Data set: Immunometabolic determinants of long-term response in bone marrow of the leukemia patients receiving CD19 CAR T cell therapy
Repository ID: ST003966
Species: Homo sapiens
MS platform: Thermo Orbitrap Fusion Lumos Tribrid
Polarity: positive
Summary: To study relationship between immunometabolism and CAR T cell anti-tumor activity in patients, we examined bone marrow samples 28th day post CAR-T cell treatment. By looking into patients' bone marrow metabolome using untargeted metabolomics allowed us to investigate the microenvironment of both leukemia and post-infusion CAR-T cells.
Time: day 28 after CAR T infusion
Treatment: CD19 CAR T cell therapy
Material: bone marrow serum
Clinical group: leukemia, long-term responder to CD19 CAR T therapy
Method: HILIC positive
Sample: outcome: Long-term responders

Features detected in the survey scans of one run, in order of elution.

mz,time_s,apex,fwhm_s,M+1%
319.1862,428,1.8e5,3,-
341.1677,429,8.6e5,3,18
205.1207,429,7.0e5,5,-
167.0311,429,4.3e5,4,-
145.0493,429,3.3e5,4,-
171.1491,429,1.9e5,20,-
183.0052,429,1.8e5,5,-
122.0810,430,4.3e5,9,-
180.9784,430,2.5e5,12,-
149.0960,430,2.4e5,16,-
178.2901,430,2.2e5,3,-
261.1306,430,1.7e5,10,-
177.9874,430,1.6e5,2,-
195.1226,430,1.3e6,23,11
86.0963,430,4.5e5,10,-
399.2505,430,3.5e5,20,-
162.0133,430,2.2e5,3,-
554.9047,431,3.8e5,13,-
205.9822,431,3.7e5,10,-
168.1128,431,3.2e5,3,-
96.9217,431,2.9e5,15,-
397.3097,431,2.3e5,2,-
202.2166,431,1.9e5,17,-
175.0012,431,1.6e5,16,-
106.0861,431,1.8e6,5,-
157.9745,431,3.8e5,16,-
139.9878,431,3.2e5,17,-
96.0555,431,2.7e5,5,-
210.9929,431,2.4e5,16,-
173.0784,431,2.2e5,12,-
111.0552,431,1.8e5,17,-
126.0913,431,1.6e5,19,-
83.0603,432,9.9e5,9,5
125.1072,432,9.0e5,5,9
181.0284,432,8.9e5,19,-
217.1045,432,5.7e5,13,-
532.2510,432,4.9e5,15,39
205.0680,432,4.8e5,8,-
247.1665,432,4.6e5,18,12
537.8783,432,4.2e5,13,20
194.1174,432,3.6e5,10,-
139.1229,432,2.7e5,17,-
158.0124,432,2.4e5,19,-
89.0596,432,1.7e5,17,-
233.0631,432,1.6e5,6,-
122.0810,432,9.0e5,3,-
91.0501,432,7.1e5,6,-
151.0964,432,5.8e5,24,-
225.2073,432,5.6e5,14,-
72.0807,432,5.5e5,2,-
95.0602,432,4.8e5,2,-
118.1225,432,4.1e5,8,-
241.1546,432,4.1e5,14,14
141.0769,432,1.8e5,7,-
156.1130,432,1.6e5,7,-
188.1281,433,8.4e5,4,9
190.0085,433,5.8e5,6,-
86.0600,433,1.9e5,5,-
112.0869,434,1.8e6,3,5
140.0018,434,1.5e6,6,6
95.0603,434,8.3e5,3,-
200.0230,434,3.9e5,18,-
162.9068,434,3.9e5,9,-
252.0196,434,3.5e5,18,-
81.1343,434,1.2e6,3,-
125.1302,434,8.3e5,2,-
79.1245,434,5.4e5,3,-
279.0386,434,4.9e5,7,-
278.1386,434,4.0e5,19,-
74.0236,434,3.8e5,5,-
218.0924,434,1.8e5,6,-
215.1389,434,1.7e5,9,-
186.1124,435,3.2e5,5,-
162.1123,435,2.5e5,6,-
192.0606,435,2.4e5,4,-
285.0943,435,1.7e5,8,-
266.1385,435,1.7e5,17,-
170.0788,435,1.6e5,3,-
242.0772,435,4.9e5,4,-
294.1336,435,2.4e5,14,-
244.0726,435,1.9e5,4,-
218.0425,435,1.6e5,6,-
196.0231,436,5.2e5,4,-
479.1516,436,3.9e5,3,-
474.1961,436,3.6e5,3,-
146.0811,436,3.2e5,3,-
307.1854,436,2.5e5,3,-
329.1673,436,2.4e5,3,-
162.0760,436,2.4e5,5,-
115.0614,436,2.1e5,5,-
295.0957,436,2.0e5,3,-
224.1044,436,2.0e5,3,-
228.1958,436,1.7e5,19,-
79.1247,436,1.2e6,3,-
127.1334,436,4.4e5,4,-
83.0682,436,2.9e5,3,-
360.1124,436,2.7e5,2,-
81.1280,436,2.3e5,3,-
182.0812,437,1.4e6,3,-
140.0682,437,5.4e5,2,-
187.1441,437,4.6e5,2,-
166.0843,437,4.3e5,2,-
255.0973,437,2.1e5,2,-
98.0576,438,1.7e6,3,-
186.0743,438,3.4e5,2,-
133.9824,438,3.2e5,2,-
130.0862,438,1.7e6,4,-
333.1003,438,1.7e6,2,-
284.9724,438,1.1e6,2,-
256.0534,438,1.0e6,2,-
128.9535,438,5.7e5,3,-
284.0343,439,1.3e6,3,-
180.0067,439,1.1e6,3,-
572.0654,439,1.1e6,3,-
390.0511,439,7.2e5,2,-
292.9601,439,6.6e5,2,-
652.0525,439,1.8e6,2,-
246.9510,439,6.5e5,3,-
141.9988,439,4.8e5,2,-
104.9881,440,1.8e6,5,-
244.9541,440,1.6e6,7,-
106.9965,441,1.6e6,7,-
269.0349,441,8.3e5,4,-
257.1627,442,1.2e6,9,-
679.5146,442,9.3e5,4,-
720.5172,442,8.4e5,5,-
273.8010,442,5.5e5,6,-
75.4459,442,5.2e5,5,-
638.0126,443,1.8e6,4,-
87.7497,443,9.3e5,7,-
500.9913,443,8.9e5,4,-
418.9895,443,8.0e5,6,-
253.9744,443,6.9e5,6,-
128.7515,443,6.0e5,6,-
108.2505,443,1.0e6,7,-
87.7513,443,8.1e5,7,-
381.0119,443,6.3e5,7,-
283.0140,444,1.1e6,8,-
108.2525,444,7.4e5,7,-
268.3923,444,6.7e5,6,-
310.0253,444,6.4e5,2,-
126.0220,444,1.5e6,2,-
165.0134,446,1.4e6,4,-
133.9824,446,9.0e5,5,-
297.9887,446,8.9e5,5,-
116.9923,446,4.5e5,3,-
335.1099,447,3.8e5,4,-
98.0576,447,2.3e5,5,-
488.0470,447,4.7e5,5,-
242.0376,447,3.9e5,4,-
245.0996,447,2.2e5,31,-
721.0017,447,2.2e5,3,-
556.9956,448,5.4e5,3,-
580.1158,448,5.2e5,5,-
406.0436,448,4.0e5,5,-
326.9572,448,4.0e5,3,-
269.0352,448,4.0e5,3,-
408.0592,448,2.5e5,3,-
116.0706,448,1.2e6,16,-
292.9600,448,1.0e6,5,-
252.1035,448,9.8e5,5,-
128.9535,448,9.6e5,5,-
584.0288,448,7.6e5,3,-
374.9627,448,7.0e5,5,-
366.9752,448,5.0e5,4,-
408.9603,448,4.6e5,4,-
246.9509,448,4.5e5,5,-
638.9990,448,3.2e5,4,-
448.9786,448,3.2e5,4,-
463.0154,448,3.0e5,3,-
538.9688,448,2.6e5,3,-
502.0260,449,1.8e6,3,-
162.0501,449,7.9e5,11,-
195.9957,449,6.4e5,3,-
277.9990,449,4.3e5,2,-
318.0474,450,8.7e5,2,-
126.0913,450,1.7e5,3,-
519.0256,450,1.3e6,4,21
683.0320,450,3.1e5,2,-
166.0167,451,9.9e5,3,-
332.0323,451,6.8e5,2,-
162.9978,451,5.1e5,3,-
184.9800,451,4.0e5,3,-
106.0862,451,4.0e5,4,-
157.0972,451,3.5e5,4,-
262.0382,451,2.8e5,2,-
266.9829,451,2.6e5,2,-
532.2511,451,2.5e5,2,-
314.1343,451,2.3e5,2,-
204.1228,451,1.9e5,3,-
194.1174,451,4.9e5,10,-
104.9880,451,4.6e5,6,-
603.0380,451,3.7e5,2,-
336.1160,451,2.8e5,4,-
228.9972,451,2.0e5,4,-
250.1778,452,4.6e5,24,-
300.1208,452,3.3e5,26,-
182.0788,452,2.6e5,5,-
288.1209,452,2.5e5,17,-
266.1734,452,2.0e5,16,-
